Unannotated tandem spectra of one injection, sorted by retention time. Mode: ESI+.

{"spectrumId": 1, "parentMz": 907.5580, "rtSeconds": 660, "peakList": [[447.173,18],[460.191,15],[535.234,29],[536.240,21],[579.224,100],[580.224,57],[611.252,22],[629.258,60],[630.264,23],[907.561,56]]}

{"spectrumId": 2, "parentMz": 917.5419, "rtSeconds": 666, "peakList": [[518.234,17],[531.236,27],[536.240,21],[591.257,100],[592.262,35],[593.263,22],[608.254,30],[609.266,44],[641.268,19],[917.537,62]]}

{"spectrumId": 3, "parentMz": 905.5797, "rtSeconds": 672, "peakList": [[253.131,6],[567.259,61],[568.263,14],[569.273,8],[595.261,8],[626.273,40],[627.189,8],[627.281,100],[628.286,37],[905.582,83]]}

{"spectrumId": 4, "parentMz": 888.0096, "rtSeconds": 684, "peakList": [[531.504,27],[533.520,46],[549.519,29],[559.516,27],[591.555,100],[592.559,62],[593.569,69],[609.574,86],[885.990,38],[888.009,70]]}

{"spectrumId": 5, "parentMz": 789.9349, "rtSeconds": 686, "peakList": [[207.202,20],[279.223,34],[297.241,36],[617.710,19],[618.697,10],[677.751,14],[729.880,15],[786.976,22],[787.970,11],[789.935,100]]}

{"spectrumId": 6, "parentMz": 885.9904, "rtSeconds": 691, "peakList": [[531.501,16],[547.503,52],[548.508,33],[591.546,57],[593.564,24],[606.547,15],[607.556,85],[608.556,36],[609.567,34],[885.988,100]]}

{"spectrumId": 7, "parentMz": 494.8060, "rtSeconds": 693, "peakList": [[203.227,4],[492.800,2],[494.805,100]]}

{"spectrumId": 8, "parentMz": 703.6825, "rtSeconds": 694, "peakList": [[117.119,5],[157.139,5],[253.130,7],[286.202,6],[479.373,12],[480.387,6],[591.528,46],[592.530,14],[593.538,6],[703.682,100]]}

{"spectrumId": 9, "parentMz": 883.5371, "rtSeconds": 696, "peakList": [[533.253,56],[534.256,22],[591.258,10],[592.263,35],[593.274,100],[594.277,44],[595.284,9],[607.252,7],[609.263,11],[883.537,50]]}

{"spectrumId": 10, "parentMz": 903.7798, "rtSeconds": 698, "peakList": [[503.364,22],[537.379,22],[538.384,54],[539.386,16],[565.380,49],[566.383,22],[607.399,22],[625.416,54],[626.418,19],[903.779,100]]}

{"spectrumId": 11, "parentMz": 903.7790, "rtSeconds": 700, "peakList": [[503.362,24],[537.377,27],[538.384,56],[539.387,18],[565.379,53],[566.382,23],[607.397,22],[625.415,65],[626.417,24],[903.777,100]]}

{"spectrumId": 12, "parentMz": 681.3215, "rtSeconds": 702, "peakList": [[233.230,9],[439.306,17],[495.383,100],[496.386,32],[551.459,86],[552.460,39],[607.534,36],[608.539,15],[663.612,28],[664.612,16]]}

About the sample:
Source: Alcyonacea (coral)
Mass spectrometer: maXis 4G
Preparation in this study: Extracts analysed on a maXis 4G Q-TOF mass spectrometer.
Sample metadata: material: coral extract; method: maXis 4G, LC-MS/MS
Title: SIO coral
Tags: coral
